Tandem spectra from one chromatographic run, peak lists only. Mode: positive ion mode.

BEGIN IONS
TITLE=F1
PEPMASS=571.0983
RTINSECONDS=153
226.0245 31
271.0286 34
279.0923 32
293.0139 115
295.1190 24
295.1505 44
301.0723 999
302.0756 138
303.0718 51
371.9401 20
END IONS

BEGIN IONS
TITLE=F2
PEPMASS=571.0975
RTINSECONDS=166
146.0686 10
226.0252 22
279.0914 20
293.0130 153
294.0131 10
295.0082 17
301.0728 999
302.0755 140
303.0725 53
END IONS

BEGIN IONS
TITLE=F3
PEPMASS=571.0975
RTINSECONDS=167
146.0688 13
156.0102 12
226.0261 33
271.0308 16
293.0121 161
294.0160 21
295.0098 18
301.0729 999
302.0754 149
303.0702 58
END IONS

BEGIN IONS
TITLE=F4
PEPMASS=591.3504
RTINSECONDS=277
91.0546 11
105.0697 22
117.0708 23
191.0856 17
233.1328 147
234.1373 26
278.1902 999
279.1931 206
280.1967 28
END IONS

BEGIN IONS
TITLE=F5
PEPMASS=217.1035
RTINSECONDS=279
92.9006 72
133.9281 97
202.0766 701
203.0854 789
204.0881 96
214.0795 36
215.0854 375
217.1003 999
END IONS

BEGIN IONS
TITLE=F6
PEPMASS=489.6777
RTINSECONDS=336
268.0967 441
305.0814 106
314.0862 280
319.0968 252
328.1016 523
333.1123 597
342.1171 999
343.1197 114
388.1072 84
489.6772 83
END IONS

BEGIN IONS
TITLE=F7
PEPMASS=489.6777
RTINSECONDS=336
268.0969 440
305.0814 96
314.0864 281
319.0969 241
328.1017 530
333.1125 592
334.1106 77
342.1171 999
343.1197 115
388.1070 80
END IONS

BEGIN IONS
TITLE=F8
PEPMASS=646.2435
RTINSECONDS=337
268.0966 113
269.1001 21
314.1386 27
328.1019 17
333.1122 77
336.1211 999
337.1237 202
342.1173 112
489.6777 65
490.1795 41
END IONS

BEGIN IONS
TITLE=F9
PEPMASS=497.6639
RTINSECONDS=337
268.0961 745
269.0998 126
327.0804 66
336.1196 999
337.1249 202
341.0989 230
342.1042 56
370.0744 235
371.0759 65
386.0691 178
END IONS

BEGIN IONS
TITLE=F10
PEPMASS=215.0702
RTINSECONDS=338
84.9611 125
84.9972 57
90.9029 152
92.9023 86
131.9291 153
133.9288 51
184.1115 999
185.1149 143
212.1056 711
213.1083 150
END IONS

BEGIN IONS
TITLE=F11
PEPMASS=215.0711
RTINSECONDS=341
90.9028 303
103.0087 124
129.0484 167
131.9287 299
133.9255 121
164.9894 110
184.1108 538
185.1124 122
212.1067 999
213.1065 146
END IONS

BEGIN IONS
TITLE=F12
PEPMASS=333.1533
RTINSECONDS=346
174.9040 256
277.1377 292
308.0886 999
END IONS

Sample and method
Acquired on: maXis
Preparation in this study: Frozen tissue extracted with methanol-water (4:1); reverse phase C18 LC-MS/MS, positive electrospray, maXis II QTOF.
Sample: method: C18 reverse phase, ESI positive, maXis II; run type: pooled QC
Study: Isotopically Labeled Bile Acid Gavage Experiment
